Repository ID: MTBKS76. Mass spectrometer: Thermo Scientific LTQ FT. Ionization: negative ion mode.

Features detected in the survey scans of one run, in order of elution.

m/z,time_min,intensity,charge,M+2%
429.141,30.96,3.2e3,-,-
1137.666,30.96,1.1e3,-,-
857.319,30.96,7.6e2,-,-
1117.286,30.96,7.4e2,-,-
160.957,31.01,5.8e3,-,-
1084.515,31.01,2.6e3,-,-
593.283,31.01,1.1e3,-,-
1128.466,31.01,1.1e3,-,-
1268.511,31.05,4.4e3,1,79
1230.523,31.05,1.9e3,-,-
1224.504,31.05,1.4e3,-,-
1049.542,31.05,1.2e3,-,-
658.044,31.05,1.2e3,-,-
572.067,31.05,9.1e2,-,-
393.214,31.05,9.0e2,-,-
463.915,31.05,8.3e2,-,-
471.152,31.10,1.1e3,-,-
521.168,31.10,8.0e2,-,-
1152.551,31.14,6.8e3,1,20
949.471,31.14,5.0e3,1,-
1078.551,31.14,3.1e3,1,-
915.357,31.14,1.4e3,-,-
567.174,31.19,2.1e3,1,-
289.083,31.19,1.6e3,-,-
298.109,31.19,8.5e2,-,-
245.093,31.24,1.9e3,-,-
723.247,31.24,1.7e3,-,-
473.204,31.24,1.2e3,-,-
235.926,31.24,7.7e2,-,-
1284.506,31.33,3.2e3,1,-
1100.512,31.33,3.0e3,-,-
643.226,31.33,2.8e3,1,-
1064.532,31.33,2.3e3,1,-
497.167,31.33,2.2e3,-,-
707.147,31.37,8.8e3,1,-
1170.561,31.37,6.7e3,1,30
661.140,31.37,6.5e3,1,-
813.123,31.37,5.8e3,1,67
629.130,31.37,3.1e3,-,-
942.265,31.37,2.0e3,-,-
639.158,31.37,1.7e3,-,-
775.134,31.37,1.3e3,-,-
881.112,31.37,1.2e3,-,-
1265.990,31.37,9.5e2,-,-
735.310,31.37,9.3e2,-,-
814.344,31.41,3.7e3,1,-
799.181,31.41,1.6e3,-,-
723.109,31.41,1.4e3,-,-
693.203,31.41,1.3e3,-,-
647.197,31.41,1.2e3,-,-
417.156,31.41,1.1e3,-,-
697.118,31.41,8.6e2,-,-
579.210,31.45,5.3e3,1,-
543.246,31.50,2.1e3,-,-
418.905,31.50,1.2e3,-,-
403.162,31.50,7.6e2,-,-
1124.555,31.54,5.8e3,1,-
701.237,31.54,1.7e3,-,-
637.217,31.54,9.0e2,-,-
659.372,31.58,8.0e2,-,-
1152.548,31.63,9.8e3,1,-
655.231,31.63,1.5e3,-,-
579.173,31.63,1.2e3,-,-
595.205,31.63,8.8e2,-,-
484.896,31.63,8.7e2,-,-
853.317,31.63,8.6e2,-,-
1150.532,31.67,1.3e3,-,-
1052.299,31.67,7.5e2,-,-
586.206,31.72,6.6e3,1,-
554.180,31.72,3.9e3,1,-
710.266,31.72,2.1e3,1,-
661.386,31.72,1.1e3,-,-
654.193,31.72,1.1e3,-,-
485.165,31.72,9.5e2,-,-
459.224,31.72,8.3e2,-,-
600.211,31.72,7.3e2,-,-
623.164,31.76,7.0e3,1,-
549.199,31.76,4.6e3,1,-
417.177,31.76,3.8e3,-,-
669.170,31.76,3.0e3,1,-
373.187,31.76,2.6e3,-,-
691.151,31.76,1.3e3,-,-
429.131,31.76,1.2e3,-,-
461.240,31.76,1.1e3,-,-
1043.650,31.81,9.0e2,-,-
483.186,31.86,4.8e3,1,-
589.163,31.86,4.2e3,1,60
429.178,31.86,2.3e3,-,-
668.254,31.86,2.0e3,-,-
718.303,31.86,1.9e3,-,-
405.169,31.86,1.3e3,-,-
551.174,31.86,1.2e3,-,-
310.931,31.86,1.2e3,-,-
657.150,31.86,9.8e2,-,-
715.264,31.90,1.5e3,-,-
683.186,31.90,1.2e3,-,-
1168.545,31.90,1.2e3,-,-
643.227,31.90,7.6e2,-,-
651.364,31.95,9.0e2,-,-
761.269,31.95,7.6e2,-,-
557.262,31.99,1.4e3,-,-
322.123,31.99,1.3e3,-,-
590.055,32.04,4.5e3,-,-
464.909,32.04,2.1e3,-,-
701.239,32.04,1.2e3,-,-
869.305,32.04,9.5e2,-,-
424.922,32.04,7.5e2,-,-
775.334,32.09,1.5e3,-,-
878.339,32.09,1.1e3,-,-
949.468,32.13,6.7e3,1,-
798.338,32.13,3.6e3,2,-
1126.571,32.13,3.2e3,1,-
592.052,32.13,2.8e3,-,-
701.170,32.13,1.7e3,-,-
222.765,32.13,1.3e3,-,-
807.147,32.13,1.2e3,-,-
695.152,32.13,1.1e3,-,-
1011.308,32.13,8.4e2,-,-
268.962,32.13,8.2e2,-,-
1131.677,32.13,8.1e2,-,-
537.162,32.13,7.6e2,-,-
729.242,32.13,7.6e2,-,-
601.115,32.13,7.4e2,-,-
1150.534,32.17,1.0e4,1,-
739.159,32.17,6.6e3,1,62
339.124,32.17,5.3e3,1,-
555.165,32.17,3.6e3,1,27
1213.595,32.17,2.9e3,1,-
519.188,32.17,2.5e3,-,-
868.301,32.17,2.1e3,-,-
1259.600,32.17,1.5e3,-,-
587.177,32.17,1.1e3,-,-
302.924,32.17,7.7e2,-,-
503.178,32.21,7.0e3,1,-
1162.531,32.21,5.3e3,1,26
1061.245,32.21,5.2e3,1,-
1167.222,32.21,2.8e3,-,-
983.226,32.21,2.5e3,-,-
969.232,32.21,2.4e3,1,-
579.174,32.21,1.8e3,-,-
1169.220,32.21,1.6e3,-,-
571.166,32.21,1.5e3,-,-
248.961,32.21,1.5e3,-,-
316.948,32.21,1.5e3,-,-
1048.539,32.21,1.5e3,-,-
677.142,32.21,1.1e3,-,-
985.232,32.21,1.0e3,-,-
650.370,32.21,8.3e2,-,-
1268.511,32.25,2.1e3,-,-
1270.509,32.25,1.8e3,-,-
723.290,32.25,1.7e3,-,-
1084.514,32.25,1.5e3,-,-
1113.313,32.25,1.2e3,-,-
1100.690,32.34,2.2e3,-,-
866.305,32.34,1.0e3,-,-
593.111,32.34,1.0e3,-,-
289.950,32.34,9.8e2,-,-
1005.291,32.34,8.8e2,-,-
1169.546,32.34,7.9e2,-,-
1182.561,32.38,7.2e3,1,22
397.154,32.38,1.5e3,-,-
745.219,32.42,8.8e2,-,-
441.128,32.42,7.9e2,-,-
235.926,32.42,7.7e2,-,-
548.090,32.46,7.3e3,1,71
373.141,32.46,7.0e3,1,-
442.113,32.46,6.8e3,1,-
677.230,32.46,4.7e3,1,-
419.147,32.46,2.5e3,-,-
396.107,32.46,1.9e3,-,-
364.096,32.46,1.8e3,-,-
531.209,32.46,1.5e3,-,-
616.077,32.46,1.4e3,-,-
703.252,32.46,1.4e3,-,-
510.100,32.46,1.3e3,-,-
618.075,32.46,9.1e2,-,-
458.078,32.46,8.6e2,-,-
408.046,32.46,8.4e2,-,-
295.085,32.46,7.5e2,-,-
422.925,32.50,1.4e3,-,-
479.251,32.50,1.2e3,-,-
1120.525,32.55,1.8e3,-,-
625.216,32.55,7.8e2,-,-
413.183,32.59,8.6e2,-,-
791.280,32.64,4.5e3,-,-
600.287,32.64,2.0e3,-,-
609.221,32.64,1.4e3,-,-
505.137,32.64,1.4e3,-,-
962.504,32.68,1.6e3,-,-
381.132,32.78,7.6e2,-,-
1086.528,32.82,5.0e3,1,-
1050.551,32.82,4.0e3,-,-
691.265,32.82,3.3e3,1,-
1132.482,32.82,2.0e3,-,-
160.957,32.86,7.1e3,-,-
1232.536,32.86,4.4e3,1,-
1321.657,32.86,2.4e3,-,-
649.368,32.86,2.1e3,-,-
1094.542,32.86,1.9e3,1,-
793.296,32.86,1.8e3,1,-
